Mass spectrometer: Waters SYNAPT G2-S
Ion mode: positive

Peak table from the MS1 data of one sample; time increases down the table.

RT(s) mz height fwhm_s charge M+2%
137 306.131 4.1e3 3 - -
137 165.128 1.8e3 4 - -
137 307.076 1.6e3 4 - -
137 283.166 8.5e2 15 - -
137 349.122 6.0e2 7 - -
138 121.029 7.7e3 3 - -
138 327.202 5.0e3 3 - -
138 187.087 3.4e3 3 - -
138 239.126 3.0e3 3 - -
138 360.148 2.9e3 4 - -
138 357.152 2.9e3 4 - -
138 181.123 1.9e3 6 - -
138 249.110 1.9e3 4 - -
138 269.172 1.7e3 4 - -
138 121.101 1.5e3 28 - -
138 217.122 7.1e2 7 - -
138 302.107 5.2e2 4 - -
138 383.131 4.9e2 7 - -
138 276.123 4.9e2 8 - -
139 282.132 1.7e3 4 - -
139 149.060 1.5e3 6 - -
139 242.139 8.4e2 4 - -
140 123.044 5.9e3 4 - -
140 251.128 2.4e3 4 - -
140 328.211 2.1e3 5 - -
140 188.107 1.3e3 7 - -
140 233.118 9.7e2 27 - -
140 173.096 4.5e2 13 - -
141 471.067 5.3e3 4 - -
141 450.139 4.6e3 3 - -
141 326.196 3.7e3 6 - -
141 162.091 2.4e3 3 - -
141 554.222 2.4e3 3 - -
141 293.149 1.9e3 11 - -
141 468.248 1.8e3 4 - -
141 107.049 1.3e3 5 - -
141 229.087 1.2e3 7 - -
141 237.111 8.7e2 10 - -
141 194.118 7.9e2 23 - -
141 219.101 7.0e2 9 - -
142 211.131 2.0e3 6 - -
142 146.060 1.7e3 10 - -
142 267.121 1.2e3 12 - -
142 255.120 1.1e3 5 - -
142 211.169 9.2e2 8 - -
142 164.071 6.9e2 7 - -
144 196.095 1.9e3 6 - -
144 275.099 1.8e3 4 - -
144 267.137 1.7e3 4 - -
144 242.175 1.2e3 3 - -
144 162.055 9.7e2 3 - -
144 229.120 8.6e2 8 - -
144 267.159 4.8e2 13 - -
145 109.101 5.1e3 7 - -
145 180.139 4.9e3 7 - -
145 111.081 4.4e3 5 - -
145 327.178 3.8e3 4 - -
145 151.112 3.1e3 5 - -
145 425.178 3.0e3 5 - -
145 123.117 2.6e3 5 - -
145 207.065 2.3e3 5 - -
145 288.089 2.0e3 4 - -
145 223.132 1.2e3 7 - -
145 337.161 6.3e2 29 - -
145 423.162 5.1e2 5 - -
145 307.152 4.8e2 8 - -
146 175.149 4.6e3 5 - -
146 427.193 1.7e3 7 - -
146 233.153 1.6e3 7 - -
146 348.184 1.6e3 6 - -
146 177.128 1.2e3 5 - -
146 193.158 8.5e2 14 - -
146 159.117 5.6e2 34 - -
146 210.112 5.3e2 9 - -
146 203.144 4.3e2 18 - -
146 215.141 3.5e2 9 - -
147 469.073 7.4e3 7 - -
147 174.092 2.3e3 8 - -
147 215.070 1.9e3 6 - -
147 178.123 8.7e2 9 - -
147 179.070 5.8e2 14 - -
147 254.103 5.3e2 14 - -
147 153.127 4.4e2 15 - -
148 224.129 4.6e3 5 - -
148 426.176 4.4e3 5 - -
148 264.120 4.3e3 5 - -
148 149.096 4.2e3 8 - -
148 182.128 3.5e3 5 - -
148 304.120 1.5e3 7 - -
148 239.126 9.8e2 6 - -
148 371.168 7.6e2 5 - -
148 120.080 7.4e2 7 - -
149 245.092 3.2e3 3 - -
149 525.100 3.2e3 3 - -
149 241.106 1.6e3 6 - -
149 355.171 1.1e3 6 - -
149 322.132 1.0e3 8 - -
149 236.090 8.2e2 4 - -
149 311.183 5.1e2 4 - -
149 206.082 5.0e2 11 - -
149 148.076 4.6e2 9 - -
150 178.087 3.2e3 11 1 -
150 369.152 2.8e3 4 - -
150 325.174 1.4e3 7 - -
150 132.081 1.3e3 12 - -
151 196.095 5.4e3 4 - -
151 285.075 2.5e3 3 - -
151 181.086 2.4e3 4 - -
151 452.155 1.1e3 4 - -
151 246.074 1.0e3 4 - -
151 287.056 9.4e2 4 - -
151 313.161 9.0e2 10 - -
151 272.092 8.7e2 5 - -
151 224.092 7.8e2 14 - -
151 249.148 7.2e2 19 - -
151 243.121 4.3e2 7 - -
152 212.128 7.3e3 5 - -
152 897.208 5.2e3 3 - -
152 920.194 5.1e3 3 - -
152 487.062 4.4e3 6 - -
152 373.146 3.4e3 4 - -
152 148.039 2.3e3 4 - -
152 212.060 1.9e3 4 - -
152 156.066 1.8e3 4 - -
152 287.091 1.4e3 5 - -
152 343.187 1.3e3 5 - -
152 166.123 1.2e3 5 - -
152 155.107 1.1e3 7 - -
152 309.182 9.9e2 3 - -
153 107.049 5.3e3 4 - -
153 179.034 4.7e3 4 - -
153 477.102 4.1e3 4 - -
153 123.044 3.5e3 3 - -
153 242.139 3.2e3 4 - -
153 150.092 3.2e3 9 - -
153 301.071 3.1e3 5 - -
153 385.148 2.9e3 6 - -
153 227.070 2.2e3 5 - -
153 153.018 2.1e3 5 - -
153 151.039 2.0e3 6 - -
153 201.112 1.8e3 5 - -
153 431.096 1.7e3 5 - -
153 139.112 1.3e3 7 - -
153 192.102 1.2e3 5 - -
153 307.165 1.1e3 3 - -
153 164.107 4.4e2 13 - -
155 224.128 1.5e3 5 - -
155 183.102 1.3e3 4 - -
155 214.144 1.0e3 4 - -
155 240.160 8.4e2 3 - -
155 372.238 7.7e2 5 - -
155 236.127 4.9e2 5 - -
156 226.144 5.3e3 4 - -
156 248.127 1.9e3 3 - -
156 191.070 1.8e3 5 - -
156 265.155 1.3e3 4 - -
156 225.110 1.3e3 6 - -
156 180.139 1.1e3 4 - -
156 208.134 5.5e2 7 - -
156 520.181 5.5e2 4 - -
156 127.039 3.6e2 11 - -
157 174.091 2.4e3 4 - -
157 277.107 1.2e3 3 - -
157 259.096 1.1e3 8 - -
157 423.161 6.3e2 6 - -
157 217.106 4.0e2 10 - -
158 410.181 2.9e3 3 - -
158 302.142 2.0e3 4 - -
158 186.091 1.7e3 3 - -
158 247.133 7.7e2 10 - -
158 339.177 6.9e2 7 - -
158 249.074 5.9e2 5 - -
158 173.082 5.3e2 13 - -
158 187.112 5.2e2 5 - -
158 162.055 4.8e2 11 - -
158 116.976 3.9e2 10 - -
158 311.161 3.6e2 14 - -
158 117.070 3.6e2 29 - -
159 188.071 6.1e3 4 - -
159 160.076 3.9e3 5 - -
159 371.131 3.4e3 7 - -
159 118.065 2.3e3 5 - -
159 130.065 2.3e3 4 - -
159 146.060 1.8e3 4 - -
159 433.237 1.4e3 4 - -
159 267.121 1.4e3 6 - -
159 251.128 1.3e3 5 - -
159 130.050 1.3e3 5 - -
159 268.116 1.3e3 4 - -
159 253.143 1.1e3 8 - -
159 217.123 9.3e2 5 - -
159 232.100 8.1e2 8 - -
159 175.039 7.5e2 4 - -
159 144.082 7.5e2 7 - -
159 319.152 6.3e2 6 - -
159 139.076 4.3e2 8 - -
159 167.071 4.3e2 10 - -
159 168.102 4.1e2 7 - -
159 427.194 4.0e2 6 - -
159 357.134 3.8e2 28 - -
